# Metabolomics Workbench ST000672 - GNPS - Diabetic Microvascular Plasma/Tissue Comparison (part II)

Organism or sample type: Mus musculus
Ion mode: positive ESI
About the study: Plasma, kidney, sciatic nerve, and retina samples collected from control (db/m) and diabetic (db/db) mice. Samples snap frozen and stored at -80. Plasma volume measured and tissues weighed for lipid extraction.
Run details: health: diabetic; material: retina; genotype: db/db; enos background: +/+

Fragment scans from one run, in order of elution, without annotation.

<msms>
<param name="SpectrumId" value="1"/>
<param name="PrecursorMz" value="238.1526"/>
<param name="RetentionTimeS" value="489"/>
<mzs>84.0824 88.1171 98.9740 112.0542 137.0357 137.0817 160.0012 160.0369 193.1722 196.1143 196.1483 221.1096 221.1473 238.1546</mzs>
<intensities>23 52 18 24 18 22 23 43 17 26 61 23 30 100</intensities>
</msms>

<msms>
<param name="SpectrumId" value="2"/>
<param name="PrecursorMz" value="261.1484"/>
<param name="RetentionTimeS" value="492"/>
<mzs>54.9944 98.9772 99.9806 113.0552 140.0022 141.0072 141.0358 158.9984 159.0320 159.9969 160.0348 201.0925 220.0889 244.1540</mzs>
<intensities>7 100 41 8 36 26 11 12 49 15 42 17 18 26</intensities>
</msms>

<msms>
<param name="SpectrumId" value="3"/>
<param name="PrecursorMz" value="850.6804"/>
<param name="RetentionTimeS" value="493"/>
<mzs>184.0716 651.5394 749.6240 762.6041 763.6001 790.4943 791.6406 791.6716 792.5773 792.6414 847.9738 850.6699</mzs>
<intensities>5 2 1 2 11 2 2 1 1 12 1 100</intensities>
</msms>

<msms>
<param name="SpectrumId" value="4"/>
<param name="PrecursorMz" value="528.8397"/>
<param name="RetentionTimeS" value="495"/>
<mzs>86.0992 124.9973 162.9426 163.0202 331.1851 366.0184 367.1950 367.2408 507.3103 507.3523 511.4753 528.8397</mzs>
<intensities>1 1 2 3 1 2 100 1 2 30 1 48</intensities>
</msms>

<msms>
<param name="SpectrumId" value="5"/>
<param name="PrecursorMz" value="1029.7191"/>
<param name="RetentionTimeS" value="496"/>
<mzs>184.0737 550.3318 690.4809 835.6388 857.6459 981.6284 1017.7157 1018.7218 1019.7128 1019.7440 1020.7173 1021.7220 1021.7548 1029.7144</mzs>
<intensities>6 2 1 1 9 10 2 100 2 1 1 1 2 27</intensities>
</msms>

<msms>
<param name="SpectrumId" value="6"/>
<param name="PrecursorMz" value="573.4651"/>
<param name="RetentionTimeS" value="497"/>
<mzs>59.0626 88.1087 314.2827 367.1929 500.4412 500.4721 507.3450 528.8361 538.5286 538.5428 573.4689</mzs>
<intensities>19 1 1 3 18 1 1 1 6 3 100</intensities>
</msms>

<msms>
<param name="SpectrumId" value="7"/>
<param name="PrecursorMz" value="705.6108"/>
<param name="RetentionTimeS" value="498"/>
<mzs>59.0619 184.0742 185.0727 313.2724 314.2759 314.2874 367.1977 393.2944 564.5466 564.5648 620.5171 645.4560 703.3411 705.6165</mzs>
<intensities>14 34 4 12 10 2 3 9 6 4 27 10 3 100</intensities>
</msms>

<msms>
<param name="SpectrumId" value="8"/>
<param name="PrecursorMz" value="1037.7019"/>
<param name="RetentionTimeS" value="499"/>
<mzs>550.3292 646.5604 647.5385 690.4843 803.4916 810.5974 835.6518 873.5800 912.5073 961.7328 977.7597 997.6009 1018.6885 1037.6979</mzs>
<intensities>6 1 1 10 3 1 2 1 1 1 2 2 1 100</intensities>
</msms>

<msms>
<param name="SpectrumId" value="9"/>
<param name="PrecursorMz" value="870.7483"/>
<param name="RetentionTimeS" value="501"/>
<mzs>59.0628 184.0734 264.2695 614.6186 632.6343 650.6319 685.6046 785.5875 794.6857 810.6337 812.6100 812.6859 812.7194 870.7498</mzs>
<intensities>2 1 1 1 5 1 1 3 13 1 4 2 1 100</intensities>
</msms>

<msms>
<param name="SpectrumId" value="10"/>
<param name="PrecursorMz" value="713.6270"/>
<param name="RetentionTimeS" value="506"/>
<mzs>59.0625 323.1565 413.2578 608.6245 696.5074</mzs>
<intensities>100 41 23 28 45</intensities>
</msms>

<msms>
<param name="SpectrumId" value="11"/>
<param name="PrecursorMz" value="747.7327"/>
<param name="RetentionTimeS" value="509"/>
<mzs>184.0733 185.0763 262.2577 264.2674 282.2777 357.2089 431.3425 606.5551 612.6082 630.6168 648.6250 649.5180 687.5260 747.7405</mzs>
<intensities>12 5 4 15 3 2 2 27 11 100 28 4 5 13</intensities>
</msms>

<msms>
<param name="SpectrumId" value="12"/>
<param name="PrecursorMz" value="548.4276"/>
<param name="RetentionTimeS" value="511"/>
<mzs>107.0489 149.0581 163.1128 167.0706 241.1975 358.2516 360.2726 410.2830 419.3527 475.4117 531.4882 546.6705 548.4233</mzs>
<intensities>2 4 1 2 1 4 1 1 11 14 2 1 100</intensities>
</msms>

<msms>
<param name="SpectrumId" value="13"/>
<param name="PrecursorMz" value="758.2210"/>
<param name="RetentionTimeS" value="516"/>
<mzs>147.0670 184.0729 207.0349 221.0860 281.0510 326.9715 341.0211 355.0680 415.0359 429.0889 503.1064 741.1749 755.8058 758.2174</mzs>
<intensities>1 6 1 3 15 1 6 5 5 8 13 1 1 100</intensities>
</msms>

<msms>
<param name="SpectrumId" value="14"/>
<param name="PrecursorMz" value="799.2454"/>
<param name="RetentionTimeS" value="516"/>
<mzs>149.0226 167.0331 184.0701 261.1558 279.1558 391.2823 392.2872 392.3083 408.3094 739.5374 739.5818 740.4935 782.5596 799.2472</mzs>
<intensities>21 9 9 9 8 60 43 5 9 7 5 8 17 100</intensities>
</msms>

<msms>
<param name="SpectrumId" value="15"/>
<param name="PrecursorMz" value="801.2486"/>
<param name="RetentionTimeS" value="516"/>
<mzs>59.0634 125.0044 149.0265 184.0725 393.2860 394.2999 741.5611 742.4704 742.5223 762.5840 763.6192 784.6133 785.5990 801.2470</mzs>
<intensities>6 3 1 32 12 3 8 2 8 2 27 3 6 100</intensities>
</msms>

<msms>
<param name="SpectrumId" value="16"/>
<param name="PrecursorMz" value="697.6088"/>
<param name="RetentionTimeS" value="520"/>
<mzs>59.0629 413.2800 530.8552 580.5303 582.5475 599.4952 679.6760 680.4360 697.6094</mzs>
<intensities>17 5 3 1 10 7 2 1 100</intensities>
</msms>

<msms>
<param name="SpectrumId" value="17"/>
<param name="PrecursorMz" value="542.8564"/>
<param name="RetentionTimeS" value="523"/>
<mzs>86.0976 162.9468 163.0132 166.0604 367.1952 491.2614 535.3804 542.8594</mzs>
<intensities>1 2 1 2 100 1 33 54</intensities>
</msms>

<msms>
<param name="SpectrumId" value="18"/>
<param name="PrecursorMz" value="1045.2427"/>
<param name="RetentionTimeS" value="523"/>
<mzs>184.0729 550.3278 860.6529 861.6733 885.6693 983.6573 985.6617 1009.6901 1020.7393 1021.7467 1041.7263 1042.7236 1043.7223 1045.2402</mzs>
<intensities>20 8 15 10 9 12 13 9 75 73 10 100 96 58</intensities>
</msms>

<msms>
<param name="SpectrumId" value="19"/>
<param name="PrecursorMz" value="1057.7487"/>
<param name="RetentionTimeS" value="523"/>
<mzs>184.0722 885.6786 886.6691 1009.6728 1044.7511 1045.7285 1046.7571 1047.7654 1057.7461</mzs>
<intensities>5 8 1 10 1 1 100 6 32</intensities>
</msms>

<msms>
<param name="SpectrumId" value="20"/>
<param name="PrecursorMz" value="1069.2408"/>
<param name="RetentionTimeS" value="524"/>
<mzs>863.6918 885.6724 886.6705 1009.6637 1010.6665 1069.2396</mzs>
<intensities>7 100 33 82 48 35</intensities>
</msms>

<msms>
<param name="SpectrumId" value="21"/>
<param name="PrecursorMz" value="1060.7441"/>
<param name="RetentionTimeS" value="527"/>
<mzs>550.3260 652.5418 653.5461 972.7362 973.7391 993.6986 1001.6364 1009.6653 1043.8043 1047.7571 1048.7622 1049.7948 1051.7451 1052.7694</mzs>
<intensities>9 7 12 9 82 9 32 16 6 8 6 7 6 100</intensities>
</msms>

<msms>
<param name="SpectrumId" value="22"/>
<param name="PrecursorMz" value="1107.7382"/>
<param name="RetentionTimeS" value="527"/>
<mzs>184.0725 1020.7371 1048.7590 1049.7651 1068.7340 1069.7455 1070.7412</mzs>
<intensities>4 47 18 100 3 3 2</intensities>
</msms>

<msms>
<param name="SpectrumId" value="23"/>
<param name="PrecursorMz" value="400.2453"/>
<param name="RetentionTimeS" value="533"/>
<mzs>59.0664 88.1132 89.0580 121.0685 133.0853 147.0806 209.1233 271.1596 322.2081 383.2725 383.2949</mzs>
<intensities>4 100 5 11 4 3 3 58 3 41 12</intensities>
</msms>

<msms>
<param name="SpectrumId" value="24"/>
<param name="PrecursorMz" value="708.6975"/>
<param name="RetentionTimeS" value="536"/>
<mzs>59.0634 184.0755 264.2696 407.3086 409.3320 411.3461 551.3271 603.5440 631.5309 632.6245 650.6473 663.4534 690.6837 708.6980</mzs>
<intensities>9 2 2 2 3 2 2 3 2 3 2 2 2 100</intensities>
</msms>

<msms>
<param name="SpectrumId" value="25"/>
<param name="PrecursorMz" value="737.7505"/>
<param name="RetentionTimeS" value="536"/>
<mzs>88.1121 179.0001 184.0737 185.0749 431.2808 432.2839 579.5284 632.6362 650.6408 684.5679 702.5750 720.5239 720.5662 737.7457</mzs>
<intensities>25 10 19 15 13 17 28 22 10 29 66 25 9 100</intensities>
</msms>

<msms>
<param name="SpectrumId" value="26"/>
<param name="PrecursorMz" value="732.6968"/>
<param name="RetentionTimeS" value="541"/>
<mzs>88.1139 102.9864 120.9950 184.0728 185.0748 193.0152 211.0255 253.2881 373.2773 445.2997 463.3054 547.3274 715.5887 732.6969</mzs>
<intensities>16 2 16 75 2 15 5 2 13 8 16 5 78 100</intensities>
</msms>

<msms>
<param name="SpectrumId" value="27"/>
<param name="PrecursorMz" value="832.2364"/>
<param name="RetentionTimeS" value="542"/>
<mzs>184.0719 221.0845 281.0508 326.9653 341.0186 355.0693 415.0362 429.0854 503.1070 577.1212 773.5032 815.2194 829.5691 832.2391</mzs>
<intensities>3 4 6 1 3 20 2 4 3 1 3 2 1 100</intensities>
</msms>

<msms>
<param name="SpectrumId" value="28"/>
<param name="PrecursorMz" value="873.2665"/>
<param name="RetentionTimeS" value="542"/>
<mzs>59.0622 184.0732 185.0771 367.1933 688.6293 719.5176 786.5657 786.6000 813.4395 813.4805 813.6073 814.4892 814.6172 873.2646</mzs>
<intensities>4 5 3 2 6 2 3 9 3 2 1 2 2 100</intensities>
</msms>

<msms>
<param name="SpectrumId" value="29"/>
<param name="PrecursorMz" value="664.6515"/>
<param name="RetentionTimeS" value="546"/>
<mzs>250.2552 264.2697 292.2985 495.2692 496.2573 549.4985 552.3324 577.4302 608.3635 608.3987 629.5317 646.6486 647.5367 664.6465</mzs>
<intensities>5 3 5 3 2 3 5 3 3 3 10 30 8 100</intensities>
</msms>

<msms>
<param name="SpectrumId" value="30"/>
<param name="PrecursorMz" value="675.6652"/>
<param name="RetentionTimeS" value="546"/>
<mzs>360.3521 640.6270 658.6373 675.6637</mzs>
<intensities>20 100 2 12</intensities>
</msms>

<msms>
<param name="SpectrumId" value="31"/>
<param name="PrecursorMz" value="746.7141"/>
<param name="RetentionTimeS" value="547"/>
<mzs>88.1137 89.1152 102.1280 184.0725 185.0780 186.0783 605.5461 631.5335 631.5537 680.6248 686.4328 686.6447 703.4552 746.7206</mzs>
<intensities>12 2 13 18 1 1 27 2 2 2 1 2 1 100</intensities>
</msms>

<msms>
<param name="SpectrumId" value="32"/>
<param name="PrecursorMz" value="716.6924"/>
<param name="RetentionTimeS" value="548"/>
<mzs>59.0629 88.1132 184.0700 265.1938 575.5146 601.4925 601.5193 609.2385 609.2748 716.6895</mzs>
<intensities>18 1 1 1 1 1 2 1 2 100</intensities>
</msms>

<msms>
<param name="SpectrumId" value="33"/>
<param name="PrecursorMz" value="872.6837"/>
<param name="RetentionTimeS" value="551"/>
<mzs>184.0726 293.2255 367.1920 385.2726 527.4460 537.3994 543.8646 550.3330 687.6190 718.5350 720.5306 814.6366 837.6781 855.6840</mzs>
<intensities>40 10 48 20 100 17 15 11 8 6 100 13 11 58</intensities>
</msms>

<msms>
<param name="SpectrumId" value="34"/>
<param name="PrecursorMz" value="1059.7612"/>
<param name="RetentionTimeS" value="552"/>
<mzs>184.0716 550.3285 638.5536 887.6837 972.6983 972.7377 1001.7822 1011.6874 1046.7175 1046.7634 1047.7642 1048.7700 1049.7756 1059.7511</mzs>
<intensities>7 5 3 5 3 19 9 6 3 8 6 100 17 24</intensities>
</msms>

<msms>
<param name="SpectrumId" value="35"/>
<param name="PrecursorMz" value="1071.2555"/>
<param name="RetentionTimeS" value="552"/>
<mzs>413.2646 680.6202 865.6979 887.6866 888.6910 1011.6757 1012.6763 1071.2518</mzs>
<intensities>56 61 6 100 29 88 49 8</intensities>
</msms>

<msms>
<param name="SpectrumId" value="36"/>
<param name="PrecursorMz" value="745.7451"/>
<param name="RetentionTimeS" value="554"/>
<mzs>88.0775 88.1133 184.0730 185.0737 630.5615 680.6213 745.7418</mzs>
<intensities>2 45 2 1 1 1 100</intensities>
</msms>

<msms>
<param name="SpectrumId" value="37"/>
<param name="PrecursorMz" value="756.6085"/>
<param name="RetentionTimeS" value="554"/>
<mzs>100.1133 146.9818 184.0747 337.2402 355.2512 397.2933 416.3088 551.5076 573.4832 696.5828 697.4764</mzs>
<intensities>5 5 3 60 3 7 4 9 21 100 36</intensities>
</msms>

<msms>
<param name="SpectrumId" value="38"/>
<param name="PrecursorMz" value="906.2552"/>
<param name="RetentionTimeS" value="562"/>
<mzs>207.0298 221.0850 266.9964 281.0507 295.1030 341.0058 341.0212 355.0695 400.9955 429.0849 489.0591 503.1078 577.1390 906.2573</mzs>
<intensities>2 3 1 4 2 1 3 11 1 21 1 2 1 100</intensities>
</msms>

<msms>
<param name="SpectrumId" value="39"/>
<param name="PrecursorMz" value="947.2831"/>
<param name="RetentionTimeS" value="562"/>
<mzs>59.0634 124.9983 184.0728 185.0829 550.3502 887.6104 944.6808 947.2880</mzs>
<intensities>4 1 21 2 1 1 3 100</intensities>
</msms>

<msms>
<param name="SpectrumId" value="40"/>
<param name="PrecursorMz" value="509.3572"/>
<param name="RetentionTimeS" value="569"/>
<mzs>109.1024 118.1212 151.0739 173.1385 177.1625 181.0834 195.1125 197.0807 237.1100 245.1264 299.2722 427.2761 491.3682 509.3585</mzs>
<intensities>3 7 3 4 3 3 2 27 4 2 2 5 9 100</intensities>
</msms>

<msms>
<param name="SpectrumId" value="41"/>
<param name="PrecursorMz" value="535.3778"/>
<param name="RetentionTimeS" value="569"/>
<mzs>149.1315 151.0777 161.1378 181.0853 189.1570 197.0801 203.1733 237.1153 257.1166 269.2206 475.2787 517.3772 518.4067 535.3751</mzs>
<intensities>3 4 2 2 2 23 2 4 3 2 3 2 3 100</intensities>
</msms>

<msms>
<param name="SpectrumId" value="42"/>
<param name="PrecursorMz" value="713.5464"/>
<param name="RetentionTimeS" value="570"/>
<mzs>197.0788 411.3497 439.3835 440.3887 467.4063 467.4212 468.4072 495.4407 496.4410 524.4706 580.5355 631.4803 640.6057 713.5488</mzs>
<intensities>14 6 7 11 4 4 5 4 16 3 6 4 4 100</intensities>
</msms>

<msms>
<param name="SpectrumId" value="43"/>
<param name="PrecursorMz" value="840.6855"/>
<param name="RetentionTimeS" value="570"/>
<mzs>197.0784 494.4312 495.4355 655.5597 699.5167 753.5644 762.5118 763.5095 775.5302 782.5557 782.5876 793.5509 795.6417 840.6841</mzs>
<intensities>3 1 2 8 1 1 1 6 5 3 1 3 1 100</intensities>
</msms>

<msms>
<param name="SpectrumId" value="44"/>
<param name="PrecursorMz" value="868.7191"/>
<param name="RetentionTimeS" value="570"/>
<mzs>74.0990 184.0750 425.3338 551.5042 577.5258 663.6235 683.6000 724.5031 783.5797 791.5504 803.5549 808.4943 809.5916 810.5934</mzs>
<intensities>15 15 10 12 12 20 17 13 100 28 17 20 14 78</intensities>
</msms>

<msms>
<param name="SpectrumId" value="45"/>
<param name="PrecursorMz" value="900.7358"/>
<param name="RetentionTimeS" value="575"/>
<mzs>311.2403 385.2693 555.4777 717.4839 755.6196 782.5821 793.5495 800.6222 813.6139 813.6890 841.4739 865.6899 883.7148 900.7465</mzs>
<intensities>2 4 18 7 2 2 5 2 3 2 8 2 12 100</intensities>
</msms>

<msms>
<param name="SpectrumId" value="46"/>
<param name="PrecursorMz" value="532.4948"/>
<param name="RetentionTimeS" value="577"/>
<mzs>55.0212 89.0071 115.0209 123.1167 143.0158 161.0272 277.2166 329.2152 347.2218 403.2345 495.9557 515.4133 530.8021 532.4947</mzs>
<intensities>2 1 3 5 20 2 1 23 2 2 2 71 1 100</intensities>
</msms>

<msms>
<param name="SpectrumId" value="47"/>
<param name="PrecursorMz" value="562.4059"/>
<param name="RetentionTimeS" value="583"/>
<mzs>88.1136 102.1266 149.0251 271.1663 345.2177 441.1267 475.2740 477.2346 482.4048 504.1813 504.3002 545.1656 545.3522 545.5875</mzs>
<intensities>100 8 4 3 4 3 5 3 9 10 3 3 10 3</intensities>
</msms>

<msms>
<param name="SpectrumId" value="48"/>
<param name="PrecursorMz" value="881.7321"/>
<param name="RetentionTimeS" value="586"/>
<mzs>197.0812 653.5419 696.5040 762.4937 774.5362 792.5589 794.4753 794.5565 794.6010 821.5378 863.5945 864.6880 864.7188 881.7262</mzs>
<intensities>8 5 27 4 5 5 8 6 3 4 5 9 3 100</intensities>
</msms>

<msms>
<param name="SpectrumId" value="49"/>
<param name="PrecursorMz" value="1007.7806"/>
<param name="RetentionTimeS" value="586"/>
<mzs>59.0636 184.0725 782.5747 908.5524 922.6887 947.5052 947.5830 948.7470 949.7415 949.8163 972.6753 990.8334 1004.5017 1007.7844</mzs>
<intensities>3 1 1 1 2 2 3 2 6 1 1 1 2 100</intensities>
</msms>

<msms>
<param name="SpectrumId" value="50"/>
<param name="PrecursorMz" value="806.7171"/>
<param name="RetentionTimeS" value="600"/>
<mzs>184.0731 299.2594 507.4409 509.4554 521.4550 533.4565 535.4706 547.4719 549.4866 551.5013 561.4868 563.5021 575.5035 806.7214</mzs>
<intensities>36 2 4 4 8 8 50 12 14 2 7 7 2 100</intensities>
</msms>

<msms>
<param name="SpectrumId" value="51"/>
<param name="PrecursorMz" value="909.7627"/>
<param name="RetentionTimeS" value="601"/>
<mzs>59.0626 564.4996 624.5289 650.5690 724.5316 724.5625 808.5836 849.6512 891.8633 892.7334 906.8501 909.7583</mzs>
<intensities>3 1 1 1 2 1 1 2 1 1 1 100</intensities>
</msms>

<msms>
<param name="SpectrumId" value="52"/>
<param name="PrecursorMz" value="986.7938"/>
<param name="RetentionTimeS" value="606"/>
<mzs>184.0751 623.5103 625.5052 652.5463 825.6920 901.7237 904.4623 926.7339 926.7714 927.6961 928.7477 942.6998 968.5959 986.7823</mzs>
<intensities>2 2 2 3 11 73 2 9 4 6 7 2 2 100</intensities>
</msms>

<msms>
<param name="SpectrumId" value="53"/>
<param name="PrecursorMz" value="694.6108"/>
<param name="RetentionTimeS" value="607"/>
<mzs>153.0924 407.2597 457.3696 485.3966 579.5339 677.5110 677.5856 694.6130</mzs>
<intensities>1 2 2 1 100 1 5 19</intensities>
</msms>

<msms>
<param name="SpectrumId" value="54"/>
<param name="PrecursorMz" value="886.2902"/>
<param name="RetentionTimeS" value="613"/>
<mzs>552.5069 557.5225 579.9823 580.8340 581.8354 582.8383 612.5215 612.8817 613.8935 614.8835 614.9042 701.5659 801.6936 886.2923</mzs>
<intensities>1 1 1 4 46 4 1 2 26 1 1 1 1 100</intensities>
</msms>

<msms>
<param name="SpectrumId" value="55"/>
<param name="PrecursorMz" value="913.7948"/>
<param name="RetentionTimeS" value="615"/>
<mzs>59.0637 552.5031 608.8596 609.8623 610.8768 611.8773 611.8990 612.8876 728.5626 828.7221 896.7899 901.7043 901.7380 913.7855</mzs>
<intensities>2 2 4 6 5 2 1 3 1 2 1 1 2 100</intensities>
</msms>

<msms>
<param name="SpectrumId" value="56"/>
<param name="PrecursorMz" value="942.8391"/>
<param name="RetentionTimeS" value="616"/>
<mzs>59.0630 88.1137 374.2186 577.5240 649.5191 664.5027 811.6086 857.5917 877.6011 882.6425 907.6246 925.6436 939.8144 942.8411</mzs>
<intensities>1 5 1 4 1 1 2 4 2 1 1 1 1 100</intensities>
</msms>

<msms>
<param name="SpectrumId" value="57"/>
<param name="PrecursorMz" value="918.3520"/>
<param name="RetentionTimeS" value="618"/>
<mzs>611.9318 612.8852 613.8906 614.8959 915.4113 918.3491</mzs>
<intensities>1 12 77 11 1 100</intensities>
</msms>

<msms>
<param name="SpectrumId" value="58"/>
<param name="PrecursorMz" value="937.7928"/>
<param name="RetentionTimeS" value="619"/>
<mzs>59.0623 184.0725 591.5376 592.5458 609.5222 855.7252 877.7038 879.7343 879.7664 919.8885 920.7667 927.7335 927.7555 937.7872</mzs>
<intensities>2 2 3 2 3 5 4 3 3 1 4 2 2 100</intensities>
</msms>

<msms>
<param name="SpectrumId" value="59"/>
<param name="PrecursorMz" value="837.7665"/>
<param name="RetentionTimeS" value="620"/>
<mzs>184.0742 538.4929 550.4970 563.5004 564.5059 565.5173 566.5250 575.5009 578.5185 581.5045 651.5264 652.5356 696.5065 837.7579</mzs>
<intensities>3 3 2 2 4 2 2 2 2 2 2 22 9 100</intensities>
</msms>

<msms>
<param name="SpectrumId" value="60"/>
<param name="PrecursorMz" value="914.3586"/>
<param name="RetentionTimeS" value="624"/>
<mzs>608.8574 609.8644 610.8711 611.8770 612.8834 613.8898 614.8910 911.4052</mzs>
<intensities>11 92 100 82 52 24 3 3</intensities>
</msms>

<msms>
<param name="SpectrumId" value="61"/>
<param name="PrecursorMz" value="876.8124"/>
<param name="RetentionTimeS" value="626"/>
<mzs>552.5039 553.5057 575.4993 576.5045 577.5140 578.5208 579.5260 601.5164 602.5213 603.5264 604.5374 605.5402 841.7560 859.7649</mzs>
<intensities>9 7 21 46 100 41 46 13 55 90 6 8 4 21</intensities>
</msms>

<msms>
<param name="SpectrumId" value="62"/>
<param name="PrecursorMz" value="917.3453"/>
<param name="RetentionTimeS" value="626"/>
<mzs>610.8732 610.9314 611.8796 612.8845 613.8909 614.8960 615.8959 914.4124 917.3434</mzs>
<intensities>1 2 18 76 60 12 1 3 100</intensities>
</msms>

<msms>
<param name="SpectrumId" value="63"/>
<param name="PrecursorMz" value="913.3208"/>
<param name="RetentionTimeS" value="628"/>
<mzs>607.8561 608.8607 609.8668 610.8724 611.8816 612.8884 613.8887 905.7502 910.4043 913.3223</mzs>
<intensities>2 20 24 22 15 8 3 1 1 100</intensities>
</msms>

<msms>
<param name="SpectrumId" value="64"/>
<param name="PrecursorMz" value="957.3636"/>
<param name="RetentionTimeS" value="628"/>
<mzs>59.0636 606.5493 628.5338 637.5414 671.5027 673.5253 920.2640 920.2969 953.7548 957.3654</mzs>
<intensities>3 2 1 1 1 1 1 1 1 100</intensities>
</msms>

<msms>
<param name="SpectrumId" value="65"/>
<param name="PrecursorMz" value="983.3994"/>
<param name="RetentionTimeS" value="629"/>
<mzs>88.1119 432.0852 637.5824 638.5593 698.5123 920.5766 923.3210 924.2976 925.3084 983.3963</mzs>
<intensities>13 1 4 7 8 4 8 1 6 100</intensities>
</msms>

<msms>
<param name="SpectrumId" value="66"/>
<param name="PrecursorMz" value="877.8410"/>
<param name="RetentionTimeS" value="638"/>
<mzs>551.5008 552.5065 575.5012 576.5054 577.5175 578.5212 579.5303 580.5371 603.5349 604.5368 605.5490 606.5518 860.7719 875.0034</mzs>
<intensities>4 6 30 60 49 99 28 54 44 100 5 11 6 3</intensities>
</msms>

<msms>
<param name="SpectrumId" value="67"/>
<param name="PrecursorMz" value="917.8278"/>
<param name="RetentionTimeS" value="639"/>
<mzs>59.0631 575.3807 604.5318 612.8795 613.8944 618.5507 822.4785 827.6624 832.5697 852.5381 857.6913 899.7666 907.7568 917.8199</mzs>
<intensities>2 1 2 4 11 5 3 4 2 2 2 2 2 100</intensities>
</msms>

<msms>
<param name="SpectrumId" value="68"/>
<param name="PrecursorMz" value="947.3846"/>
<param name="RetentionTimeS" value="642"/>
<mzs>184.0770 579.5326 610.8697 611.8712 611.8898 612.8815 642.9253 643.9274 643.9529 644.9180 644.9468 783.5880 826.8316 947.3928</mzs>
<intensities>5 4 10 5 5 4 19 13 4 5 4 4 4 100</intensities>
</msms>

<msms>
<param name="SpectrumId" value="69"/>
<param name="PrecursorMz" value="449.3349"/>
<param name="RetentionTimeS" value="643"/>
<mzs>59.0632 88.1133 102.1289 350.3383 362.2264 366.2135 368.3360 386.3533 449.3387</mzs>
<intensities>51 2 3 1 2 1 1 1 100</intensities>
</msms>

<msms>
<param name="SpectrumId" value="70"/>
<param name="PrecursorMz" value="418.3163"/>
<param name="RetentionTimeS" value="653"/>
<mzs>88.1135 89.1160 95.0849 102.1277 163.0733 193.1548 287.0722 383.2604 383.2839 383.3351 400.3333 401.2954 401.3380 418.3197</mzs>
<intensities>100 4 2 24 6 3 4 2 7 2 3 2 33 60</intensities>
</msms>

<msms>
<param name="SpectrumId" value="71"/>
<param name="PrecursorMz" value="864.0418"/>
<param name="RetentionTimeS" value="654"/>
<mzs>562.5161 563.5392 564.5411 566.5550 577.5190 578.5192 579.5322 589.5521 590.5574 592.5573 754.7600 762.5950 827.8372 846.7956</mzs>
<intensities>2 28 56 2 11 18 2 46 100 2 2 6 5 25</intensities>
</msms>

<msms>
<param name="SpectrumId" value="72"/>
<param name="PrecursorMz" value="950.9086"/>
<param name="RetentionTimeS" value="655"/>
<mzs>88.1134 100.1133 101.1159 102.1285 579.5275 827.8249 950.9024</mzs>
<intensities>1 2 1 13 3 3 100</intensities>
</msms>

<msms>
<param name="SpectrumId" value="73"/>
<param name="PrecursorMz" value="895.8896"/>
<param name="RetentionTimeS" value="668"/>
<mzs>579.5318 580.5370 607.5646 608.5674 622.5834 650.6154</mzs>
<intensities>26 47 46 100 1 2</intensities>
</msms>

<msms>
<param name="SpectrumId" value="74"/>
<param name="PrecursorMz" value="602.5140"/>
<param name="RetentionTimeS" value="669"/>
<mzs>88.1131 102.1298 133.0852 212.1175 272.9334 384.3195 385.3221 417.2491 440.3789 441.3213 525.2201 537.2220 585.3899 602.5181</mzs>
<intensities>51 2 1 3 1 1 2 3 2 1 4 1 2 100</intensities>
</msms>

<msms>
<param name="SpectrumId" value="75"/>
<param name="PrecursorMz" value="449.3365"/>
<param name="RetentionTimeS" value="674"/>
<mzs>59.0630 88.1134 102.1284 344.9526 362.1807 368.3430 387.0862 388.9804 389.0359 432.3041 449.3391</mzs>
<intensities>50 1 2 1 1 1 1 1 1 1 100</intensities>
</msms>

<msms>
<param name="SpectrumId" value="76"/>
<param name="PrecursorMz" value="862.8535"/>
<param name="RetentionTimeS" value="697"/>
<mzs>519.5136 533.5294 535.5436 547.5416 561.5599 563.5754 575.5771 577.5925 589.5912 591.6047 603.6007 761.5915 845.8345 862.8550</mzs>
<intensities>2 18 6 4 4 7 3 4 15 72 1 2 2 100</intensities>
</msms>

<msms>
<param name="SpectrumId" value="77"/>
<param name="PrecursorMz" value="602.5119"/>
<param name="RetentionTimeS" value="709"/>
<mzs>88.1130 212.1173 384.3186 385.3207 416.2547 417.2559 441.3759 507.1593 525.2164 537.2537 542.2360 555.2737 585.4432 602.5105</mzs>
<intensities>28 6 1 1 2 2 2 1 3 3 1 3 1 100</intensities>
</msms>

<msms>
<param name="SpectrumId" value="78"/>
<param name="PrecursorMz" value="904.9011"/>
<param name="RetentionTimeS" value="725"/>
<mzs>533.5267 547.5428 549.5614 561.5583 575.5759 577.5891 589.5888 591.6017 605.6215 617.6235 619.6403 631.6380 633.6558 904.9023</mzs>
<intensities>2 5 4 11 9 3 3 2 16 7 4 7 24 100</intensities>
</msms>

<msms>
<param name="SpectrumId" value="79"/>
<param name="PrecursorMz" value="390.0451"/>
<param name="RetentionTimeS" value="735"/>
<mzs>88.1130 102.1300 107.9694 276.8973 294.9153 303.9708 312.9344 329.8624 329.8870 329.9532 355.2425 355.2864 373.2329 373.3078</mzs>
<intensities>100 22 14 14 39 19 24 21 17 16 18 49 15 22</intensities>
</msms>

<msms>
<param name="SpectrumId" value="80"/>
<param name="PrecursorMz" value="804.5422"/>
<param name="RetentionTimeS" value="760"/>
<mzs>184.0717 301.1411 302.1430 413.2658 414.2691 621.4884 689.6399 744.4632 745.4789 804.5478</mzs>
<intensities>1 2 1 95 93 2 6 3 2 100</intensities>
</msms>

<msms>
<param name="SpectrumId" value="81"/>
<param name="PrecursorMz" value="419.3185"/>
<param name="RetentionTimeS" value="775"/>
<mzs>71.0875 85.1029 88.1131 89.1176 127.1465 149.0227 167.0364 275.1629 314.9669 336.2069 340.9438 358.9507 402.3477 419.3175</mzs>
<intensities>8 7 21 6 8 71 12 12 6 5 7 10 11 100</intensities>
</msms>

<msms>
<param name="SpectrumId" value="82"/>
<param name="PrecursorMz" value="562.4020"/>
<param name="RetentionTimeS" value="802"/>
<mzs>88.1132 102.1292 482.4119 502.2060 545.1478 545.3654 562.3997</mzs>
<intensities>19 1 1 1 1 1 100</intensities>
</msms>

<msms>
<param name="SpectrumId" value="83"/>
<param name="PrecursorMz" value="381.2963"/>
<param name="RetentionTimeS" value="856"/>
<mzs>88.1135 102.1284 103.1324 238.9312 260.9091 260.9585 279.0957 280.0974 280.1776 294.1872 320.9492 321.0276 362.9958 381.2994</mzs>
<intensities>13 15 5 3 2 10 2 8 2 2 8 3 2 100</intensities>
</msms>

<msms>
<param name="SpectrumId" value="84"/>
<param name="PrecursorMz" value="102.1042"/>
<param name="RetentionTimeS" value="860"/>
<mzs>53.0056 57.0729 58.0680 59.8997 60.0474 60.0839 72.0827 74.0982</mzs>
<intensities>3 3 27 2 100 79 4 17</intensities>
</msms>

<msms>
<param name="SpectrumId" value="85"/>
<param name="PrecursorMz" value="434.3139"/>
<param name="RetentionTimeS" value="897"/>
<mzs>88.1132 102.1290 254.9104 296.9135 351.2138 353.3199 356.9346 356.9650 373.9645 381.3123 399.2731 399.3277 417.3333 434.3110</mzs>
<intensities>50 6 4 5 3 3 14 6 13 4 7 13 7 100</intensities>
</msms>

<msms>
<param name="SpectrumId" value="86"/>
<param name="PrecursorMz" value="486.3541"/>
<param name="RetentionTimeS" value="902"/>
<mzs>59.0625 88.1130 102.1299 132.1363 269.1053 343.2230 399.2531 401.1609 425.9864 442.0614 451.4120 469.4004 469.4261 486.3540</mzs>
<intensities>4 34 4 2 2 1 2 5 3 1 1 1 2 100</intensities>
</msms>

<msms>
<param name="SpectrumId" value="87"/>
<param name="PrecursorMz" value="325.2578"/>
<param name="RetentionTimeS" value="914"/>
<mzs>84.0827 88.1131 127.0854 181.0654 208.1697 223.1094 224.1083 238.1553 242.1864 264.9927 266.1857 283.1606 307.1806 325.2625</mzs>
<intensities>5 100 4 3 4 7 3 19 12 15 5 4 4 68</intensities>
</msms>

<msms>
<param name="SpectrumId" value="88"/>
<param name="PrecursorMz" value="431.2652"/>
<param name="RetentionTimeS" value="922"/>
<mzs>88.1135 89.1174 102.1280 103.1332 310.8765 311.1490 326.9184 326.9355 370.9477 371.1692 378.9188 396.9237 412.9687 413.9424</mzs>
<intensities>90 20 53 25 22 20 23 33 25 37 100 37 25 25</intensities>
</msms>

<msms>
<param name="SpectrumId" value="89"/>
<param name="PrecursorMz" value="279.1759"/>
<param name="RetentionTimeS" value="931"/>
<mzs>54.9885 88.1130 98.9761 121.0286 149.0230 158.0121 158.9964 159.0327 177.0429 201.0459 205.0852 219.0184 219.0539 219.0900</mzs>
<intensities>2 21 100 2 57 3 45 67 2 21 5 3 21 17</intensities>
</msms>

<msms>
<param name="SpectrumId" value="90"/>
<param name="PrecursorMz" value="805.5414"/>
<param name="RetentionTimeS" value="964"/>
<mzs>184.0718 301.1371 302.1402 413.2656 414.2705 415.2715 622.4881 651.5294 690.6490 743.4463 745.4467 745.5164 787.5975 805.5513</mzs>
<intensities>1 1 1 40 68 40 1 1 7 1 2 2 1 100</intensities>
</msms>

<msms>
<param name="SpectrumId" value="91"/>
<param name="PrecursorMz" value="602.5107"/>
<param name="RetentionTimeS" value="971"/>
<mzs>88.1132 212.1178 413.2658 416.2574 417.2579 507.1614 525.2183 537.2720 542.2693 555.2670 602.5129</mzs>
<intensities>29 8 1 1 2 1 3 1 1 2 100</intensities>
</msms>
